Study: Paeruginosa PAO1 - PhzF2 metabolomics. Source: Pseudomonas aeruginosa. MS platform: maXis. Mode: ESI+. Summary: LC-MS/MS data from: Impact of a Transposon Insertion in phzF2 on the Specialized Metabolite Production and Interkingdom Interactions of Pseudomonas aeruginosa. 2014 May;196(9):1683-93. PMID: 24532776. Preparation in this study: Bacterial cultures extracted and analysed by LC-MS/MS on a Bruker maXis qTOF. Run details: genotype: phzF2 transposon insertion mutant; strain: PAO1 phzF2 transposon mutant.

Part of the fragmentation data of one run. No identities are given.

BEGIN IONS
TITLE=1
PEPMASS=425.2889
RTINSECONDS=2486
133.0563 6
149.0247 5
174.1419 5
189.0145 5
221.0605 5
271.0753 5
281.1721 5
315.1120 7
357.1467 7
359.2164 5
385.2327 5
423.1859 7
425.2842 100
END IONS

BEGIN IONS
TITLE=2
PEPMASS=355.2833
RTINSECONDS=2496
296.2932 5
355.2799 100
END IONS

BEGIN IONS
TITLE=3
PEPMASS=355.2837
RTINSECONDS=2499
137.0708 6
237.1091 6
283.0373 6
355.2825 100
END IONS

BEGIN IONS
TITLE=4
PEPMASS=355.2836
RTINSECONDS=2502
113.0797 6
165.0544 5
247.0512 6
296.3001 4
312.3500 5
355.2819 100
END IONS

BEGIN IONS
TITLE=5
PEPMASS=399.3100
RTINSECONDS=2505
129.9865 14
153.1085 6
171.0102 5
264.2698 5
340.3569 6
357.2786 6
399.3083 100
END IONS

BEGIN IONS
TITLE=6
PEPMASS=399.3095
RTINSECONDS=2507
128.9557 8
283.2648 9
357.2079 8
380.3095 8
399.3092 100
END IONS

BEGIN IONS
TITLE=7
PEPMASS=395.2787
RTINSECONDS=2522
184.0700 7
217.1029 9
264.2664 8
379.3225 6
393.2094 100
393.2977 7
395.2770 22
END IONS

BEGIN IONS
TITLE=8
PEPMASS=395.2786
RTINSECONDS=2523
121.0101 5
184.0717 7
211.1331 8
225.1482 5
281.1635 5
349.1449 5
379.3082 5
393.2092 100
395.2737 21
END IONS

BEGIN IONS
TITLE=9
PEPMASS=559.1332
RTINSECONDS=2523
166.0498 2
216.9222 2
218.9234 3
271.0308 2
275.0952 2
300.0652 2
353.2288 2
356.0658 3
357.0829 2
403.3207 2
556.4618 2
556.5603 2
557.4248 4
559.1315 100
END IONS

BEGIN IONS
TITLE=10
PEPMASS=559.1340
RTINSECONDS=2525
149.0417 1
150.0289 1
223.0568 2
225.0429 1
285.0631 1
288.9436 1
301.0597 3
355.0638 2
356.0709 2
357.0661 2
358.0735 1
359.0695 1
456.2252 1
559.1292 100
END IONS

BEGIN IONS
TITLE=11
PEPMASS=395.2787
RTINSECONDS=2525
207.1454 6
211.1291 16
212.1299 5
213.1185 5
264.2732 7
267.1481 5
281.1688 6
293.1713 3
377.1624 6
392.1483 5
393.2083 100
393.3060 7
395.2740 29
END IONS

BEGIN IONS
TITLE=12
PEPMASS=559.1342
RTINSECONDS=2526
146.9835 1
158.9602 1
227.0442 1
301.0612 1
356.0732 1
357.0679 2
358.0686 1
359.0731 1
515.2908 1
559.1313 100
END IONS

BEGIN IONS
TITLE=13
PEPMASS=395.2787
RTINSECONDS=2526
153.1211 5
178.0686 6
179.1289 5
184.0720 5
207.1356 5
211.1290 18
264.2771 5
267.1520 5
276.1278 5
281.1764 4
321.3286 5
327.2078 5
393.2098 100
395.2759 24
END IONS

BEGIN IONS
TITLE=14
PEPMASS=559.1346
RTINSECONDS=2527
225.0654 1
357.0671 1
559.1321 100
END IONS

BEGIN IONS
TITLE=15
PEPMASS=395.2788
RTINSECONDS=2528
125.0014 7
211.1287 13
267.1611 7
335.1800 7
379.3231 9
393.2099 100
393.2932 11
395.2780 26
END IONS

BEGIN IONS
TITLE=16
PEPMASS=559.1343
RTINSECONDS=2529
223.0621 1
355.0657 1
357.0681 1
559.1299 100
END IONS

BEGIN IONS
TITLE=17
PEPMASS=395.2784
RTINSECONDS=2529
211.1371 2
243.1344 5
264.2598 5
393.2083 100
395.2788 14
END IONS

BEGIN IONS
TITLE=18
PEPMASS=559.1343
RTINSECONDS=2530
223.0600 1
356.0725 1
357.0671 1
559.1301 100
END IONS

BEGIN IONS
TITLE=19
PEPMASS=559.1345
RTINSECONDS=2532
355.0760 1
357.0717 1
358.0669 1
559.1312 100
END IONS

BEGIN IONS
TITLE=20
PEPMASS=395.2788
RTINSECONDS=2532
107.9668 8
123.0480 10
211.1331 13
230.1516 7
379.3107 7
384.0797 7
393.2069 100
393.3050 5
393.4219 7
395.2737 17
END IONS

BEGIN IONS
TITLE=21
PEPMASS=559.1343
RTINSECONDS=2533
225.0616 1
283.0478 1
301.0537 1
357.0659 1
358.0685 1
559.1303 100
END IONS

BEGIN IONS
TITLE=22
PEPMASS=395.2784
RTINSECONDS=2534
120.9856 5
129.9872 5
149.0210 4
182.0894 5
184.0749 8
193.0076 5
236.2362 6
321.3282 5
325.2716 4
393.2080 100
395.2766 13
END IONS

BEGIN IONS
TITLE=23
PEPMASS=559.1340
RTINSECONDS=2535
158.9597 1
223.0684 1
225.0650 1
226.0643 1
226.9498 1
283.0628 1
297.0888 1
302.0573 1
355.0679 1
356.0733 1
357.0619 1
358.0669 1
541.1355 1
559.1305 100
END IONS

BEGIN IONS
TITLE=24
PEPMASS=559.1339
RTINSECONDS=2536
137.0588 2
141.1202 2
148.9838 2
158.9633 2
191.0323 2
224.0648 2
225.0403 1
225.0599 1
226.9526 2
271.2496 1
353.2678 2
359.0667 2
543.7061 1
559.1289 100
END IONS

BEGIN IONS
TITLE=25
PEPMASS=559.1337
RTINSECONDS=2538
123.0394 5
135.0065 4
137.1148 5
139.0353 4
158.9679 4
224.0662 4
270.9744 3
288.0159 3
301.0589 6
353.2582 5
355.0693 3
421.2490 4
557.4256 4
559.1313 100
END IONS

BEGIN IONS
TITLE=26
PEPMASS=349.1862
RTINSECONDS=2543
149.0544 7
151.0932 9
237.1147 7
243.1166 7
347.1595 5
349.1828 100
END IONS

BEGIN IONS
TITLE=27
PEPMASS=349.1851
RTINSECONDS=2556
149.0286 5
213.0074 6
349.1850 100
END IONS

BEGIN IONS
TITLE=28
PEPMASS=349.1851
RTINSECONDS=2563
117.0655 8
136.1101 8
209.0796 6
347.1133 8
347.1675 12
349.1816 100
END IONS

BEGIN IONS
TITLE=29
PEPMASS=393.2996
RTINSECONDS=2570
128.1443 100
159.0407 95
331.2599 90
355.1819 95
389.0449 67
391.1883 100
END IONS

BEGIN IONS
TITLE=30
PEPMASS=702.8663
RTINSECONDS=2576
156.0967 2
158.9652 8
159.9703 3
226.9533 100
227.9569 2
294.9412 16
311.2675 3
362.9311 18
409.3034 2
430.9092 5
472.3394 2
565.5720 3
631.5429 2
667.4575 2
END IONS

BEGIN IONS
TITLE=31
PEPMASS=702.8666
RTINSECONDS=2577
73.0604 3
150.9382 3
158.9647 18
226.0310 3
226.9541 100
233.1532 3
294.9413 25
295.9478 5
300.3707 3
362.9283 17
396.3541 3
407.1745 3
430.9176 8
498.9111 3
END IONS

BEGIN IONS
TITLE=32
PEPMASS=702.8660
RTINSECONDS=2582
158.9632 16
226.9527 100
227.9575 7
294.9396 24
315.2209 3
353.2399 3
362.9289 25
364.9431 3
365.9195 3
430.9168 13
431.9147 3
447.3132 5
498.9110 4
571.3442 3
END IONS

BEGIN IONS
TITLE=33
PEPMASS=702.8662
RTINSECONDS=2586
154.0581 3
158.9658 24
226.9535 100
227.9525 7
228.9577 7
294.9412 26
301.2088 3
355.0630 3
357.0665 3
362.9264 29
363.9299 5
376.2466 3
430.9175 12
498.9116 4
END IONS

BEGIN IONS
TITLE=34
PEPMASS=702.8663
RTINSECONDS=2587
158.9622 14
167.0592 3
226.9523 100
227.9564 7
252.9684 3
294.9385 15
297.1413 3
314.9740 3
362.9286 23
363.9328 3
430.9179 5
433.3333 3
551.5106 3
659.2900 4
END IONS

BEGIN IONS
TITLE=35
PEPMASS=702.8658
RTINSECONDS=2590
85.9859 2
90.9778 2
153.0525 2
158.9637 17
223.0882 2
226.9520 100
227.9533 7
249.1183 2
294.9393 13
295.9395 2
356.0744 2
362.9278 16
430.9154 7
566.8946 4
END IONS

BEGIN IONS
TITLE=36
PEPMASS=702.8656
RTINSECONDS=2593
144.0172 2
158.9649 16
159.0185 2
226.9534 100
227.9515 4
228.9572 7
294.9387 23
295.9434 3
296.9942 3
362.9286 15
363.9394 2
380.1906 2
430.9161 10
498.9169 3
END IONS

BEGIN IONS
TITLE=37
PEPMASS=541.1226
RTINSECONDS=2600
135.0029 5
136.0019 4
149.0437 4
158.9641 6
168.0620 4
200.9530 3
222.1833 5
226.9358 4
270.9795 6
299.0626 4
345.9716 4
473.3130 3
503.3063 3
541.1205 100
END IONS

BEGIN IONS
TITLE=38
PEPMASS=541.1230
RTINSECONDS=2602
123.0397 3
129.9893 5
133.9922 3
135.0058 6
149.0475 3
158.9711 3
169.0535 3
189.0184 3
199.0916 4
200.9517 4
207.0361 4
270.9772 5
385.2161 4
541.1210 100
END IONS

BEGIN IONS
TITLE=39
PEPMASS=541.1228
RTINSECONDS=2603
125.0710 4
129.9872 3
135.0017 5
158.9696 3
239.0983 4
241.0917 3
270.9870 3
284.0363 3
298.0586 3
299.0695 5
301.0600 6
329.1662 4
347.9625 3
541.1245 100
END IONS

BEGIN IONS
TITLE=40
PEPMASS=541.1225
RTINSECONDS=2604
129.9842 5
135.0023 13
147.0755 4
151.0397 4
158.9670 6
200.9523 4
203.9974 4
226.9565 4
270.9843 7
299.0784 4
300.0584 5
472.3364 5
474.3004 4
541.1211 100
END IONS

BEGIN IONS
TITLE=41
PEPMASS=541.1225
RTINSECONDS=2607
129.9888 5
135.0030 14
168.0571 3
200.9504 5
270.9722 4
283.0549 3
286.2713 3
287.0119 3
299.0581 5
302.0527 4
316.1752 3
344.0074 3
346.9752 3
541.1213 100
END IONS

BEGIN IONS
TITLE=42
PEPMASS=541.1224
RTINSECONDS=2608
132.9864 2
135.0055 4
141.1140 3
149.0406 2
202.9968 2
205.0844 3
226.9488 4
299.0683 3
300.0677 3
302.0632 3
409.2780 3
442.3173 4
511.1992 3
541.1234 100
END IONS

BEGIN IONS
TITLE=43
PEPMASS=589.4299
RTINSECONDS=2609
226.9549 4
237.1098 3
270.9778 2
279.2341 3
299.0648 3
375.2441 3
376.2935 3
433.2934 3
455.3189 3
525.2808 5
587.3925 3
589.4325 100
END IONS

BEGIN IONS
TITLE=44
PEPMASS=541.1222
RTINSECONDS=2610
129.9833 3
133.0870 3
135.0037 4
147.0660 3
158.9642 5
200.9550 6
226.9465 3
285.0468 3
292.1585 3
302.0632 4
361.0299 4
365.1408 3
417.0385 7
541.1224 100
END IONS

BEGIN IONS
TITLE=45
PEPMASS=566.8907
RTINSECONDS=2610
158.9639 50
200.1170 3
211.1362 7
216.9248 3
226.9518 100
227.9535 3
228.9571 4
294.9402 8
295.9455 3
296.9418 4
377.2724 10
378.2682 5
381.2626 6
500.2919 4
END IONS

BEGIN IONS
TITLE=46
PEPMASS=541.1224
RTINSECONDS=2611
129.9843 3
135.0022 7
148.0609 3
148.0778 4
149.0421 3
171.0602 3
223.0674 3
250.1708 3
300.0719 3
301.0562 7
386.2152 3
418.0396 3
472.2495 4
541.1217 100
END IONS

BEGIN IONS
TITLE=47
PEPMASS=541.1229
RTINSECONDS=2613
129.9905 3
133.0894 3
150.0519 2
198.9768 2
231.1343 2
240.0887 2
265.9631 3
281.0557 2
289.1046 2
294.9933 2
299.0576 3
327.9759 2
344.0258 2
541.1226 100
END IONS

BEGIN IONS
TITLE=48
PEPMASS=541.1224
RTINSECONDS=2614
129.9882 5
135.0038 9
158.9647 3
202.0179 3
239.0933 3
243.9495 3
265.9696 3
295.1681 3
299.0656 3
361.0272 9
369.2377 3
417.0421 3
538.3724 3
541.1234 100
END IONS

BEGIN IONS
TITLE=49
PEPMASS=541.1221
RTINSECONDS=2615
129.9890 2
135.0042 7
147.0732 2
167.0573 2
200.9525 4
201.0378 3
226.0475 3
301.0685 4
356.0751 3
417.0450 3
486.2664 3
539.3530 3
539.4371 3
541.1221 100
END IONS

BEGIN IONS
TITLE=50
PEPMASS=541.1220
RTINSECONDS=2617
135.0024 3
149.0401 2
158.9632 2
226.9484 3
240.9670 3
241.0782 2
248.1873 3
299.0649 3
300.0652 6
301.0544 4
302.0569 3
500.3892 3
538.2659 3
541.1207 100
END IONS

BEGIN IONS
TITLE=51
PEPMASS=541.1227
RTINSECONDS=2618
89.0622 3
127.1463 3
135.0035 5
147.0651 3
151.0444 3
158.9698 3
226.9536 3
283.0490 3
299.0588 3
301.0510 4
328.9572 3
345.9848 3
417.0342 3
541.1195 100
END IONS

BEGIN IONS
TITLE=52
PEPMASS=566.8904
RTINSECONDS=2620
158.9635 63
211.1281 6
226.9496 100
227.9543 5
262.2525 3
294.9382 13
362.9241 6
377.2629 47
378.2685 12
381.2594 30
382.2568 10
430.9030 3
440.2941 3
565.2056 3
END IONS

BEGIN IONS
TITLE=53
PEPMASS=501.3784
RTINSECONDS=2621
90.9780 1
141.1124 1
158.9630 22
159.9669 2
226.9505 12
227.9530 3
245.2184 1
259.1324 1
294.9346 2
437.2289 1
459.2102 1
499.3138 1
499.3640 2
501.3720 100
END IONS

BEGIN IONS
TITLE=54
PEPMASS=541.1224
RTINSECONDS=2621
135.0035 9
141.1596 2
158.9613 6
167.0553 3
226.0634 3
281.0542 3
282.0422 2
301.0580 4
327.9618 2
399.3105 2
487.2755 2
537.6188 2
539.2545 2
541.1190 100
END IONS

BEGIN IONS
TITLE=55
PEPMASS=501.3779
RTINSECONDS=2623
90.9751 1
137.0046 1
158.9635 23
160.9707 1
161.0128 1
226.9509 6
227.9507 3
281.1282 1
334.2538 1
361.2650 1
367.1352 1
437.2434 1
499.3510 3
501.3728 100
END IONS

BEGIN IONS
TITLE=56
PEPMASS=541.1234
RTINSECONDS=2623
135.0025 5
147.0642 2
148.0729 3
158.9601 4
167.0561 3
200.9514 4
270.2570 2
301.0580 6
303.0429 5
381.2156 2
402.2684 2
473.2754 2
526.4744 3
541.1167 100
END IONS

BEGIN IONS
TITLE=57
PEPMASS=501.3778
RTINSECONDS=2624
90.9788 1
158.9637 17
159.0115 1
159.1301 1
159.9650 3
226.9503 9
227.9570 1
307.1413 1
313.2804 1
433.1857 1
435.2320 1
456.3351 1
498.6064 1
501.3742 100
END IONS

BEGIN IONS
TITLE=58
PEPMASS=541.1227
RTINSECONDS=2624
129.9896 4
132.9690 3
134.9204 3
135.0025 10
158.9621 3
167.0561 3
168.0482 3
198.9779 3
200.9516 4
283.0554 3
300.0668 4
507.0934 3
538.3345 3
541.1180 100
END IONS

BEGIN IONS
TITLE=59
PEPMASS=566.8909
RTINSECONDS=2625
90.9772 6
158.9634 58
200.9562 4
211.1297 7
226.9507 100
227.9508 10
228.9563 4
244.9605 4
294.9346 12
377.2665 66
378.2658 16
381.2594 29
382.2605 9
565.3283 5
END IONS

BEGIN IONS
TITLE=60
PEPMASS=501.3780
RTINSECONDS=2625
158.9151 1
158.9642 21
159.9685 3
160.9679 1
161.0125 1
226.9518 11
230.9276 1
237.2186 1
265.9736 1
377.3488 1
408.3308 1
454.2960 1
499.3544 3
501.3755 100
END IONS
